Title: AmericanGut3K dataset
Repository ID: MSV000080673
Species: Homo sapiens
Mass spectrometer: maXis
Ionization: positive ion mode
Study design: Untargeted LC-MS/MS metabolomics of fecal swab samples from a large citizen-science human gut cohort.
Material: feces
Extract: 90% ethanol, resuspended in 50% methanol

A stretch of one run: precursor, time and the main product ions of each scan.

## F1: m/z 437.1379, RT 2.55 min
S (above 25% of base peak):
435.2194; 437.1349
M (5-25%):
112.9929; 181.0381; 203.0562; 283.9931; 294.1177; 310.0093; 361.0951; 379.1217

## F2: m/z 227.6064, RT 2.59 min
S (above 25% of base peak):
161.0664; 183.0794; 205.0920
M (5-25%):
139.0522; 145.0162; 163.0273; 181.0359; 189.0437; 206.0926; 207.0546

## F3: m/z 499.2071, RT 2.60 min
S (above 25% of base peak):
453.1994; 454.1995; 497.2576
M (5-25%):
207.0520; 233.0680; 251.0823; 277.0966; 365.1537; 409.1684; 479.2487

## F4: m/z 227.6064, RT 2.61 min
S (above 25% of base peak):
161.0661; 183.0795; 205.0927; 207.0535
M (5-25%):
139.0531; 145.0184; 163.0272; 181.0385; 189.0434; 225.0612

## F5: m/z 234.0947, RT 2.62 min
S (above 25% of base peak):
234.0948
M (5-25%):
139.0533; 145.0142; 161.0635; 183.0796; 205.0911; 207.0562
W (below 5%):
152.0607; 168.0515; 177.0445

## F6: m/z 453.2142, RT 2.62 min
S (above 25% of base peak):
451.2151
M (5-25%):
393.2096; 453.2154

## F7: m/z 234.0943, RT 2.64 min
S (above 25% of base peak):
234.0953
M (5-25%):
117.0366; 139.0510; 161.0654; 168.0575; 174.0758; 183.0792; 196.0794; 205.0918; 207.0526

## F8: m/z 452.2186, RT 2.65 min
S (above 25% of base peak):
393.2101; 452.2181
M (5-25%):
394.2127

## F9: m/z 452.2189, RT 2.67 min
S (above 25% of base peak):
393.2100; 452.2194
W (below 5%):
177.1232; 381.0836; 392.7394; 394.2221; 449.2487

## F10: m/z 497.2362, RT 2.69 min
S (above 25% of base peak):
497.2365
W (below 5%):
120.0419; 138.0989; 171.8525; 244.1137; 251.0753; 320.8076; 352.1821; 494.2263; 495.2462

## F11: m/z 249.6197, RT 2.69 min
S (above 25% of base peak):
161.0660; 205.0920; 207.0536; 227.1045; 233.0703
M (5-25%):
145.0179; 163.0280; 181.0367; 183.0784; 189.0448

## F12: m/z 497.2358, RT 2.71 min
S (above 25% of base peak):
495.2428; 497.2385
M (5-25%):
437.2368
W (below 5%):
438.2384

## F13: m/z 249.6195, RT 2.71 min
S (above 25% of base peak):
161.0665; 163.0273; 205.0913; 207.0547; 227.1051; 233.0682
M (5-25%):
145.0176; 181.0424; 183.0775; 189.0456

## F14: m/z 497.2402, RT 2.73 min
S (above 25% of base peak):
495.2419
M (5-25%):
437.2362; 497.2424
W (below 5%):
438.2398

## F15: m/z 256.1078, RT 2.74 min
S (above 25% of base peak):
256.1075
M (5-25%):
139.0520; 159.0516; 161.0678; 163.0272; 168.0546; 183.0789; 205.0902; 227.1085; 251.0783

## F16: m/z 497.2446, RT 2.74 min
S (above 25% of base peak):
495.2412
M (5-25%):
437.2357; 497.2447
W (below 5%):
438.2391

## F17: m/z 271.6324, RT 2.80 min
S (above 25% of base peak):
183.0779; 207.0542; 227.1043; 233.0718; 249.1191; 251.0818
M (5-25%):
161.0662; 163.0280; 189.0444; 205.0921

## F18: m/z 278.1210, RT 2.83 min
S (above 25% of base peak):
205.0929; 278.1205
M (5-25%):
139.0519; 146.0395; 163.0302; 168.0556; 181.0614; 183.0785; 233.0709; 240.1258

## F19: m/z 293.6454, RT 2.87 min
S (above 25% of base peak):
161.0668; 163.0278; 189.0448; 207.0537; 227.1044; 233.0711; 249.1189; 251.0813; 271.1303; 277.0948

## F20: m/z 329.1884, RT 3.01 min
S (above 25% of base peak):
89.0597; 133.0855; 144.0771; 166.0904; 177.1121
M (5-25%):
134.0891; 175.0977; 188.1057; 210.1159; 221.1398

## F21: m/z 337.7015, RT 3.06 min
S (above 25% of base peak):
89.0608; 133.0874; 166.0890; 188.1040; 210.1178; 277.0982; 321.1226; 329.1877
M (5-25%):
251.0773; 315.1627

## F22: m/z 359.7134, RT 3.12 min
S (above 25% of base peak):
89.0595; 133.0851; 144.0773; 166.0906; 177.1132; 188.1035; 210.1166
M (5-25%):
221.1420; 337.1686; 351.1991

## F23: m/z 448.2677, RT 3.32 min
S (above 25% of base peak):
89.0598; 133.0867; 166.0914; 177.1129; 188.1057; 232.1302; 254.1452; 439.2512; 439.7555
M (5-25%):
144.0753

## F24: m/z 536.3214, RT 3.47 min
S (above 25% of base peak):
89.0604; 133.0858; 177.1125; 221.1394; 524.8301; 527.3055; 527.8040; 536.3223
M (5-25%):
166.0918; 525.3316

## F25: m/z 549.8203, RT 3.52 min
S (above 25% of base peak):
89.0601; 133.0868; 177.1126; 221.1382
M (5-25%):
155.1019; 210.1190; 243.1543; 265.1627; 538.3286; 546.8456

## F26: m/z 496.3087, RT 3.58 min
S (above 25% of base peak):
398.3405; 399.3445
M (5-25%):
496.3072
W (below 5%):
184.0766; 400.3483; 455.1543; 475.3608; 476.3663; 493.3047

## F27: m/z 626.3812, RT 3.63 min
S (above 25% of base peak):
89.0608; 133.0857; 177.1124; 623.0330
M (5-25%):
199.1259; 221.1381; 243.1508; 623.8719; 624.0399; 624.3745

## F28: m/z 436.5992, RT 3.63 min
S (above 25% of base peak):
89.0611; 133.0863; 144.0782; 166.0905; 177.1153; 221.1409; 232.1322
M (5-25%):
80.0551; 188.1028; 210.1129

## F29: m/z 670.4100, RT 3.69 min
S (above 25% of base peak):
89.0608; 133.0852; 177.1111; 668.3992
M (5-25%):
87.0438; 144.0788; 155.1006; 221.1416; 243.1555; 667.8959

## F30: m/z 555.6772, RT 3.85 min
S (above 25% of base peak):
89.0597; 124.0823; 133.0867; 177.1118; 199.1294; 215.1277; 221.1393
M (5-25%):
134.0912; 243.1557; 254.1445

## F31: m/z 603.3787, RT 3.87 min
S (above 25% of base peak):
215.1286
M (5-25%):
89.0601; 216.1327; 259.1540; 303.1795; 347.2061; 567.3342; 585.3491; 586.3527; 603.3768

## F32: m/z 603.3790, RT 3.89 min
S (above 25% of base peak):
89.0601; 215.1282; 585.3506
M (5-25%):
133.0858; 177.1123; 259.1516; 303.1801; 567.3347; 601.3282; 603.3786

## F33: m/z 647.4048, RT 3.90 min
S (above 25% of base peak):
215.1289; 647.4056
M (5-25%):
89.0604; 133.0873; 216.1324; 259.1536; 303.1824; 347.2058; 611.3633; 629.3727

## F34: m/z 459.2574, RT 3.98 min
S (above 25% of base peak):
459.2558
M (5-25%):
80.0558; 102.0551; 140.8230; 221.1302; 423.3104; 454.6915
W (below 5%):
135.1167; 374.0677; 381.0360

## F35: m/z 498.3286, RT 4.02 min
S (above 25% of base peak):
199.1333
M (5-25%):
80.0546; 89.0592; 133.0853; 200.1355; 229.1428; 331.2141; 345.1443; 463.2877; 498.3214

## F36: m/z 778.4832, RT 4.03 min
S (above 25% of base peak):
133.0857; 215.1285; 259.1557; 303.1788; 778.4895
M (5-25%):
89.0608; 216.1368; 241.1419; 347.2096; 646.6436

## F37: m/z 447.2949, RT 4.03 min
S (above 25% of base peak):
428.3159; 429.3186; 447.2927
M (5-25%):
128.0708; 271.2057; 430.3240
W (below 5%):
161.1334; 189.1132; 243.1781; 445.2363

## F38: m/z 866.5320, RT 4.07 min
S (above 25% of base peak):
133.0854; 215.1276; 866.5382
M (5-25%):
89.0568; 197.1167; 216.1359; 241.1439; 259.1611; 303.1772; 863.0192

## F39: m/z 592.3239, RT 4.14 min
S (above 25% of base peak):
299.1369; 466.2360; 467.2350; 592.3286
M (5-25%):
124.0803; 133.0867; 177.1153; 298.1701; 464.2106; 589.3022

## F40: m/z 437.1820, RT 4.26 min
S (above 25% of base peak):
377.1647; 437.1765
M (5-25%):
117.0748; 125.0646; 133.1024; 196.0858; 235.1291; 236.1300; 237.1448; 317.1273

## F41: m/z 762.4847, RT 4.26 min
S (above 25% of base peak):
133.0844; 199.1344; 762.4858
M (5-25%):
89.0579; 134.0903; 148.0875; 177.1132; 200.1386; 590.3754; 712.9468

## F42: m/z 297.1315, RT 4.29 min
S (above 25% of base peak):
297.1328
M (5-25%):
95.0884; 155.1095; 185.0365; 215.1365; 235.1362; 237.1059; 295.1525
W (below 5%):
104.0598; 132.0875

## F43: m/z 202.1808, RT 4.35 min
S (above 25% of base peak):
202.1817
M (5-25%):
83.0537; 138.1203; 144.0932; 170.1037; 174.1827; 180.9944; 184.1327; 184.1686
W (below 5%):
114.9714

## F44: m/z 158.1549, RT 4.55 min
S (above 25% of base peak):
158.1554
M (5-25%):
106.9931; 115.9664; 125.0013; 135.9428; 139.0491; 139.0758; 144.9580

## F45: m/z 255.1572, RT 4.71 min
S (above 25% of base peak):
255.1594
M (5-25%):
153.0905; 153.9788; 171.9313; 177.0867; 195.1724; 199.0971; 212.9003; 239.0554; 249.0239

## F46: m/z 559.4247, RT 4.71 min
S (above 25% of base peak):
117.0922; 175.1350; 233.1736; 291.2141; 541.3970; 557.2930; 559.4227
M (5-25%):
118.0948; 349.2605; 425.3174

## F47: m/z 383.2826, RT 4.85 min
S (above 25% of base peak):
171.1384
M (5-25%):
172.1417; 365.2537
W (below 5%):
133.0862; 366.2558

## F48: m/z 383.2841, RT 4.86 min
S (above 25% of base peak):
171.1387
M (5-25%):
172.1422; 365.2536
W (below 5%):
133.0865; 366.2596

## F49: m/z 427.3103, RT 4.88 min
S (above 25% of base peak):
171.1386
M (5-25%):
172.1421; 409.2802; 410.2836
W (below 5%):
133.0864; 427.3116

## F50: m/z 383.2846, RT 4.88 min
S (above 25% of base peak):
171.1389
M (5-25%):
172.1415; 365.2553
W (below 5%):
366.2553

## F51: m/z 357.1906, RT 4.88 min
S (above 25% of base peak):
357.1875
M (5-25%):
148.1183; 179.1532; 204.1133; 243.8892
W (below 5%):
163.0722; 181.1251; 223.2030; 255.1508; 259.0618

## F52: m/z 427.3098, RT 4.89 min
S (above 25% of base peak):
171.1384
M (5-25%):
172.1420; 409.2804
W (below 5%):
133.0858; 410.2828; 427.3095

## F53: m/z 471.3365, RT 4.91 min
S (above 25% of base peak):
171.1385
M (5-25%):
172.1423; 453.3055
W (below 5%):
89.0595; 133.0865; 454.3102; 471.3384

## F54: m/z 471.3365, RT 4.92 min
S (above 25% of base peak):
171.1386
M (5-25%):
172.1417; 453.3065
W (below 5%):
89.0598; 133.0869; 454.3106; 471.3321

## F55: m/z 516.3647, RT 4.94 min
S (above 25% of base peak):
171.1386
M (5-25%):
172.1418; 497.3327; 514.3585
W (below 5%):
89.0598; 133.0860; 177.1126; 498.3337

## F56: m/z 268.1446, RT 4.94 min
S (above 25% of base peak):
171.1365; 207.0554; 268.1449
M (5-25%):
109.0247; 174.0795; 181.0401; 183.0847; 196.0859; 233.0786; 251.0896

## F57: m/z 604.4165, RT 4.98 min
S (above 25% of base peak):
171.1387; 602.4116
M (5-25%):
89.0606; 133.0864; 172.1420; 585.3853
W (below 5%):
177.1131; 586.3871; 604.4189

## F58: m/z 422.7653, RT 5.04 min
S (above 25% of base peak):
171.1379
M (5-25%):
89.0608; 127.1113; 133.0839; 172.1426; 177.1130; 188.1012; 221.1398; 374.1440; 409.1531

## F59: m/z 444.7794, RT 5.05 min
S (above 25% of base peak):
171.1389
M (5-25%):
89.0613; 127.1093; 133.0848; 172.1411; 177.1131
W (below 5%):
87.0441; 289.1705; 407.2583; 413.2535

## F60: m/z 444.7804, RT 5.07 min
S (above 25% of base peak):
171.1386
M (5-25%):
89.0612; 127.1140; 133.0875; 172.1467; 177.1176; 362.2489; 436.2693; 436.7738; 443.2693

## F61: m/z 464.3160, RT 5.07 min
S (above 25% of base peak):
171.1411; 172.1400; 391.1483
M (5-25%):
105.0715; 133.0900; 205.1575; 277.0041; 392.1563; 409.1589; 410.1595

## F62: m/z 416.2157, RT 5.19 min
S (above 25% of base peak):
119.0859
M (5-25%):
120.0897; 135.0799
W (below 5%):
416.2137

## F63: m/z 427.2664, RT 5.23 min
S (above 25% of base peak):
285.2437
M (5-25%):
254.2438; 286.2467; 365.2010; 408.2548; 409.2544; 423.1621; 427.2637
W (below 5%):
285.1967; 425.2511

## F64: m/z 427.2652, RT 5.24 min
S (above 25% of base peak):
285.2433; 286.2492
M (5-25%):
109.1076; 216.0602; 254.2508; 285.0856; 287.2381; 408.2563; 409.2628; 427.2598

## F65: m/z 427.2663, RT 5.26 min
S (above 25% of base peak):
285.2419; 427.2644
M (5-25%):
128.0636; 253.0223; 286.2414; 287.2423; 365.2092; 391.2641; 408.2493; 409.2515

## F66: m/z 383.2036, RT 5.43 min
S (above 25% of base peak):
383.2045
M (5-25%):
97.1011; 103.0798; 163.1271; 175.1334; 185.1211; 225.2306; 265.1676; 303.2487; 338.2102

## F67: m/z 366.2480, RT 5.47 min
S (above 25% of base peak):
171.1389
M (5-25%):
85.0995; 117.0723; 152.1140; 213.1466; 232.1051; 277.0056; 345.2107; 346.2080; 366.2534

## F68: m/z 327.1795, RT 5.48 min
S (above 25% of base peak):
327.1796
M (5-25%):
107.0866; 131.0829; 149.1343; 155.1416; 187.1555; 217.1129; 255.1003; 269.2057; 311.2065

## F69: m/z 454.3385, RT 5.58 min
S (above 25% of base peak):
199.1702
M (5-25%):
200.1733; 437.3116; 454.3392
W (below 5%):
438.3186

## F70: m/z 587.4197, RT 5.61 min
S (above 25% of base peak):
199.1700
M (5-25%):
133.0864; 200.1737; 569.3901; 570.3917; 587.4198
W (below 5%):
89.0599; 177.1132

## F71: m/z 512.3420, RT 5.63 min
S (above 25% of base peak):
199.1698
M (5-25%):
200.1718; 339.2925; 512.3398
W (below 5%):
103.0394; 340.2993; 449.3116; 495.3166

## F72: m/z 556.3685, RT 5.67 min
S (above 25% of base peak):
171.1395; 199.1692; 556.3724
M (5-25%):
87.0467; 133.0865; 172.1418; 175.0951; 200.1732; 539.3444; 554.3260

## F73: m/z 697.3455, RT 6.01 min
S (above 25% of base peak):
635.3428; 637.3210; 695.3600; 697.3444
M (5-25%):
133.0876; 515.3021; 577.2994; 578.3138; 638.3189; 694.3699

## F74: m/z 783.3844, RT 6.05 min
S (above 25% of base peak):
723.3568; 779.3771; 781.3937; 783.3805
M (5-25%):
133.0877; 247.2067; 601.3350; 780.3829; 780.4145; 780.4567

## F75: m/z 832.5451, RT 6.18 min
S (above 25% of base peak):
89.0603; 133.0868; 227.2015; 832.5482
M (5-25%):
177.1126; 228.2044; 247.2081; 291.2320
W (below 5%):
87.0439; 817.5500

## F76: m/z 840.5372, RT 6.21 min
S (above 25% of base peak):
840.5373
M (5-25%):
227.2017; 228.2052; 836.5847
W (below 5%):
89.0604; 133.0851; 837.5021; 837.5848; 838.0054; 838.5096

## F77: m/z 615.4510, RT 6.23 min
S (above 25% of base peak):
227.2014
M (5-25%):
89.0602; 133.0867; 228.2046; 597.4203; 615.4510
W (below 5%):
177.1125; 598.4240

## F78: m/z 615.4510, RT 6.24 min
S (above 25% of base peak):
227.2014
M (5-25%):
133.0864; 228.2046; 597.4215; 598.4240; 615.4514
W (below 5%):
89.0600; 177.1127

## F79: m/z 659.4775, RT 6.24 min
S (above 25% of base peak):
227.2014
M (5-25%):
133.0866; 228.2048; 641.4480; 659.4774
W (below 5%):
89.0599; 177.1132; 642.4511

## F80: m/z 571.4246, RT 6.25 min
S (above 25% of base peak):
227.2015
M (5-25%):
228.2049; 553.3950; 571.4247
W (below 5%):
89.0602; 133.0865; 554.3990

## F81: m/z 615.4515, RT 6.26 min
S (above 25% of base peak):
227.2014
M (5-25%):
133.0863; 228.2046; 597.4210; 598.4230; 615.4509
W (below 5%):
89.0602; 177.1130

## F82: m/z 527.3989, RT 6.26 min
S (above 25% of base peak):
227.2014
M (5-25%):
228.2050; 509.3685
W (below 5%):
89.0603; 133.0863; 510.3724; 527.3981

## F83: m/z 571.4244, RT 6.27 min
S (above 25% of base peak):
227.2015
M (5-25%):
228.2049; 553.3950; 554.3983; 571.4249
W (below 5%):
89.0600; 133.0864; 177.1131

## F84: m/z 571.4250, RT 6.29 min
S (above 25% of base peak):
227.2014
M (5-25%):
228.2048; 553.3962; 554.3978; 571.4247
W (below 5%):
89.0600; 133.0865; 177.1132

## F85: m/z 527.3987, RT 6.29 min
S (above 25% of base peak):
227.2014
M (5-25%):
228.2045; 509.3690
W (below 5%):
89.0603; 133.0859; 510.3727; 527.3972

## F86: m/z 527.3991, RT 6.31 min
S (above 25% of base peak):
227.2013
M (5-25%):
228.2049; 509.3683; 527.4005
W (below 5%):
89.0597; 133.0862; 510.3741

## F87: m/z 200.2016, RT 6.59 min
S (above 25% of base peak):
200.2036
M (5-25%):
81.0710; 84.0814; 114.9495; 128.9530; 149.9856
W (below 5%):
137.0976

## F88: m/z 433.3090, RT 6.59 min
S (above 25% of base peak):
98.9821; 137.0457; 285.2582; 303.2661; 433.3152
M (5-25%):
105.0711; 113.0338; 147.1143; 286.2632; 431.2802

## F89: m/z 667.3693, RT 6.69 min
S (above 25% of base peak):
607.3507; 665.3887; 667.3679
M (5-25%):
227.1986; 307.2685; 325.2771; 488.3081; 547.3262; 608.3538; 664.3673

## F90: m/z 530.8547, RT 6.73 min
S (above 25% of base peak):
255.2322
M (5-25%):
89.0593; 133.0873; 256.2352; 519.8644; 522.3361; 528.3596; 529.3358; 530.8588
W (below 5%):
522.8467

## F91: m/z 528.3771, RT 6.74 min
S (above 25% of base peak):
255.2331
M (5-25%):
89.0597; 133.0871; 177.1140; 256.2365; 509.3647; 519.8600; 525.3366; 526.3407; 526.4363

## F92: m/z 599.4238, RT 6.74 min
S (above 25% of base peak):
227.2016
M (5-25%):
117.0551; 177.1129; 228.2021; 255.2324; 599.4214
W (below 5%):
105.0697; 133.0859; 135.1170; 221.1405

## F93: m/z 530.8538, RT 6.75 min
S (above 25% of base peak):
255.2322
M (5-25%):
89.0597; 133.0867; 177.1153; 188.1037; 256.2323; 522.3342; 529.3308
W (below 5%):
221.1420; 415.2676

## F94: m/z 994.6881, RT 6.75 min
S (above 25% of base peak):
255.2329; 256.2372; 994.6908
M (5-25%):
89.0610; 133.0849; 299.2558; 695.3789; 935.4575; 937.5009; 992.5259

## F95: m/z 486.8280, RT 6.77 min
S (above 25% of base peak):
255.2319
M (5-25%):
89.0600; 133.0871; 177.1098; 256.2363
W (below 5%):
211.2020; 233.2279; 353.2729; 485.3143; 486.8293

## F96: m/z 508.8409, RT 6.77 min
S (above 25% of base peak):
255.2335
M (5-25%):
89.0609; 133.0854; 227.2008; 256.2366; 500.3294; 500.8268; 507.2896
W (below 5%):
210.1184; 257.2383

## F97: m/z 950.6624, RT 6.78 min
S (above 25% of base peak):
255.2331; 950.6641
M (5-25%):
89.0594; 133.0853; 177.1128; 256.2361; 283.2637
W (below 5%):
87.0432; 284.2653; 299.2619

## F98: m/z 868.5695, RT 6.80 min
S (above 25% of base peak):
868.5690
M (5-25%):
255.2325; 256.2363; 864.6177
W (below 5%):
89.0605; 133.0869; 257.2397; 639.3582; 865.6297

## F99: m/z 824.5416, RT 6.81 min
S (above 25% of base peak):
824.5439
M (5-25%):
255.2318; 256.2367; 820.5928
W (below 5%):
133.0867; 257.2396; 595.3321; 821.5930

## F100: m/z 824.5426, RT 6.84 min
S (above 25% of base peak):
824.5435
M (5-25%):
255.2330; 256.2353; 820.5926
W (below 5%):
89.0586; 257.2392; 595.3328; 821.5256; 821.5928

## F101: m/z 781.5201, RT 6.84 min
S (above 25% of base peak):
779.5133
M (5-25%):
781.5208

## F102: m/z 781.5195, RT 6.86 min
S (above 25% of base peak):
779.5138
M (5-25%):
781.5173

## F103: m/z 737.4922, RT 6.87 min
S (above 25% of base peak):
735.4870
M (5-25%):
737.4941

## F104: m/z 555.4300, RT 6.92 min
S (above 25% of base peak):
255.2327
M (5-25%):
256.2358; 537.3995; 555.4306
W (below 5%):
89.0604; 133.0865; 257.2383; 538.4039

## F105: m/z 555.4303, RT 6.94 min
S (above 25% of base peak):
255.2327
M (5-25%):
256.2357; 537.4001; 555.4294
W (below 5%):
89.0600; 133.0866; 538.4044

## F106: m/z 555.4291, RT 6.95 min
S (above 25% of base peak):
255.2327
M (5-25%):
256.2364; 537.4002; 538.4033; 555.4292
W (below 5%):
89.0601; 133.0860

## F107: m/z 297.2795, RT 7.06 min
S (above 25% of base peak):
297.2809
M (5-25%):
81.0726; 85.1033; 95.0840; 97.1065; 107.0866; 245.2219; 263.2428; 279.2711; 281.2272

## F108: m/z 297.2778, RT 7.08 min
S (above 25% of base peak):
297.2817
M (5-25%):
85.1022; 87.0453; 88.0793; 214.2178; 252.8970; 256.2632; 279.1291; 280.2695
W (below 5%):
83.0487

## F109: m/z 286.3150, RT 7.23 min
S (above 25% of base peak):
286.3135
M (5-25%):
93.0706; 121.1053; 147.1072; 149.1350; 186.1652; 215.1240; 219.2058; 244.2255

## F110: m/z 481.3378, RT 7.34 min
S (above 25% of base peak):
283.2647
M (5-25%):
87.0425; 89.0602; 133.0847; 177.1129; 221.1391; 239.2360; 284.2638; 285.2669; 479.3322

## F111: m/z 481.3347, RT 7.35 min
S (above 25% of base peak):
283.2645
M (5-25%):
89.0606; 133.0864; 177.1107; 284.2668
W (below 5%):
87.0443; 221.1398; 239.2383; 265.1612; 479.3315

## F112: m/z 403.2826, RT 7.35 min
S (above 25% of base peak):
403.2820
M (5-25%):
401.3394
W (below 5%):
164.1193; 242.1481; 296.2986; 319.1032; 348.3452; 363.1605; 395.1393; 401.3012

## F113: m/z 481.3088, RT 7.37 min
S (above 25% of base peak):
283.2629; 481.3073
M (5-25%):
89.0600; 133.0876; 177.1131; 284.2667; 479.3340
W (below 5%):
95.0850; 239.2365; 351.2039

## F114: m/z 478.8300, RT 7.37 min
S (above 25% of base peak):
283.2644
M (5-25%):
89.0612; 133.0868; 177.1093; 239.2367; 284.2659
W (below 5%):
123.1186; 175.0962; 221.1508; 470.3238

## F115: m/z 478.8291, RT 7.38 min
S (above 25% of base peak):
283.2637
M (5-25%):
89.0597; 133.0872; 188.1048; 239.2369; 284.2664; 470.3183; 470.8220; 471.3152
W (below 5%):
85.0990

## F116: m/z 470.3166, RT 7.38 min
S (above 25% of base peak):
283.2641; 284.2663
M (5-25%):
133.0898; 177.1132; 239.2377; 470.3195
W (below 5%):
95.0851; 169.2016; 178.1127; 468.3272

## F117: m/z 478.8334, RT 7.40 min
S (above 25% of base peak):
283.2639; 284.2656
M (5-25%):
89.0600; 99.1248; 133.0846; 177.1094; 188.0982; 235.0239; 239.2391; 240.2405

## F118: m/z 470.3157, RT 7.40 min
S (above 25% of base peak):
283.2649; 284.2678
M (5-25%):
89.0596; 95.0878; 146.0573; 177.1120; 188.0706; 188.0969; 239.2357; 265.1749
